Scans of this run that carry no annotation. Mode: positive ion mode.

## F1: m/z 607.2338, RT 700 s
M, 5-20%: m/z 81.030,107.090,125.057,184.887,198.054,243.109,257.118,281.077,288.918,345.241,346.246,348.222,361.151,502.240,605.314,605.634
S, 20-50%: m/z 350.139
Vs, above 50% of base peak: m/z 349.139

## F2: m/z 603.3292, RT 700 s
M, 5-20%: m/z 95.086,107.089,140.995,172.929,173.016,178.065,211.097,213.879,227.091,237.140,346.217,469.206,551.309,601.446
S, 20-50%: m/z 81.030,243.174
Vs, above 50% of base peak: m/z 345.240,349.140

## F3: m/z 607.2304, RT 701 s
M, 5-20%: m/z 125.055,137.056,149.054,265.214,271.124,281.082,285.087,345.240,346.159,346.244,415.093,420.417,506.347,589.521,605.484,605.552
S, 20-50%: m/z 350.144
Vs, above 50% of base peak: m/z 349.142

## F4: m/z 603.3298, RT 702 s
M, 5-20%: m/z 133.102,164.083,176.030,183.100,185.010,189.052,225.108,282.077,323.160,341.165,353.184,452.973,513.751,532.405
S, 20-50%: m/z 243.168,601.474
Vs, above 50% of base peak: m/z 345.236,349.141

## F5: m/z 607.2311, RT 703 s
M, 5-20%: m/z 134.103,155.111,157.079,195.062,209.077,228.023,242.932,281.055,282.291,351.121,390.180,402.084,557.987,571.537
S, 20-50%: m/z 81.033,125.059,350.143
Vs, above 50% of base peak: m/z 349.145

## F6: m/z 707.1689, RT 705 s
W, below 5%: m/z 131.082,186.015,227.043,371.202,452.066,582.504
M, 5-20%: m/z 123.041,123.079,147.007,177.000,195.097,227.068,243.171,356.065,383.171,452.187,604.974
Vs, above 50% of base peak: m/z 707.170

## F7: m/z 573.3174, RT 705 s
M, 5-20%: m/z 133.095,171.107,181.955,183.106,197.079,237.094,312.138,343.112,346.212,379.205,435.458,523.934
S, 20-50%: m/z 125.055,243.171,571.491
Vs, above 50% of base peak: m/z 345.237,346.242,349.141

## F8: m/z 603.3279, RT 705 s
M, 5-20%: m/z 97.097,123.040,133.991,186.861,193.074,195.096,203.177,243.176,333.198,341.151,346.242,515.455,549.465,600.540,601.423,601.506
S, 20-50%: m/z 345.239
Vs, above 50% of base peak: m/z 349.143

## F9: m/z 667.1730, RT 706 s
M, 5-20%: m/z 150.045,309.135,431.127,448.098
S, 20-50%: m/z 125.054,147.066,149.043,225.042,239.093,341.024,345.240,349.145,355.065,360.026,429.085
Vs, above 50% of base peak: m/z 359.029,430.088,431.083

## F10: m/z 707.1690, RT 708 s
W, below 5%: m/z 149.045,184.893,191.142,227.090,281.052,283.048,345.153,349.159,361.271,371.107,372.106,373.105,445.125,536.445,547.410,577.519,578.506
Vs, above 50% of base peak: m/z 707.168

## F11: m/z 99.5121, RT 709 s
S, 20-50%: m/z 78.999,98.010
Vs, above 50% of base peak: m/z 88.005,97.010

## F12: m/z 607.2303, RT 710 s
M, 5-20%: m/z 164.089,181.088,191.071,191.959,198.860,200.950,202.010,233.073,346.255,405.316,410.978,433.219,489.395,529.109,587.882,603.453,604.192
Vs, above 50% of base peak: m/z 349.143

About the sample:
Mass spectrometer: maXis 4G
Method: maXis 4G LC-MS
Run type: blank
Title: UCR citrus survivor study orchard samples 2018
